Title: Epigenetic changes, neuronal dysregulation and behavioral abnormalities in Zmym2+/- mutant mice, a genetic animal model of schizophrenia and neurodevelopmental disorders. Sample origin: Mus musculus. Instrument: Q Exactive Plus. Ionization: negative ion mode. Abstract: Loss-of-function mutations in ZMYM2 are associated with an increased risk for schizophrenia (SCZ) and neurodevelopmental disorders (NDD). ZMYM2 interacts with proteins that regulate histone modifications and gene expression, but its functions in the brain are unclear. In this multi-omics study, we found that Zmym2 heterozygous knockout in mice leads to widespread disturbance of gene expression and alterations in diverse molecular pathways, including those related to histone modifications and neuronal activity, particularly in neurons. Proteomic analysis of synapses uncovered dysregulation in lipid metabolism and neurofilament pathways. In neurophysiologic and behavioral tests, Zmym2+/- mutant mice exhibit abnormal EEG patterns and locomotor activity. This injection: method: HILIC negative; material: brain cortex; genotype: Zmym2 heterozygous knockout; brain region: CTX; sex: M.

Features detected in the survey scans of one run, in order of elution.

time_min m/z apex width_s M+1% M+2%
6.57 175.038 1.4e6 6 - -
6.57 174.266 5.2e5 6 17 -
6.57 89.037 2.3e5 4 - -
6.57 101.061 1.1e5 3 - -
6.58 272.009 2.3e5 5 - -
6.58 371.071 1.2e6 5 - -
6.58 196.023 7.1e5 6 - -
6.58 132.055 6.3e5 6 - -
6.58 425.001 5.3e5 3 - -
6.58 72.009 5.0e5 6 - -
6.58 173.484 2.0e5 4 - -
6.58 73.150 1.9e5 3 - -
6.58 72.017 1.2e5 8 - -
6.59 70.030 1.2e6 6 - -
6.59 116.024 2.6e5 6 - -
6.59 600.049 1.3e5 4 - -
6.60 157.034 1.4e6 6 12 -
6.60 211.997 7.6e5 6 - -
6.60 130.046 6.4e5 1 - -
6.60 130.055 4.3e5 7 - -
6.60 388.049 3.2e5 4 - -
6.60 130.057 2.5e5 7 - -
6.60 613.142 2.4e5 5 - -
6.60 130.042 1.9e5 5 - -
6.60 73.149 1.8e5 6 - -
6.60 86.025 1.2e5 7 - -
6.60 113.044 5.2e5 6 - -
6.60 174.819 1.2e5 8 - -
6.60 130.036 1.1e5 4 - -
6.60 174.055 5.5e5 2 - -
6.60 409.027 2.8e5 5 - -
6.60 90.045 2.3e5 6 - -
6.61 129.019 1.2e6 1 - -
6.61 446.983 1.8e5 2 - -
6.61 119.017 1.3e5 14 - -
6.62 99.045 5.4e5 8 - -
6.62 309.974 4.2e5 5 - -
6.62 103.040 2.1e5 2 - -
6.62 163.986 1.4e5 6 - -
6.62 173.046 1.3e5 4 - -
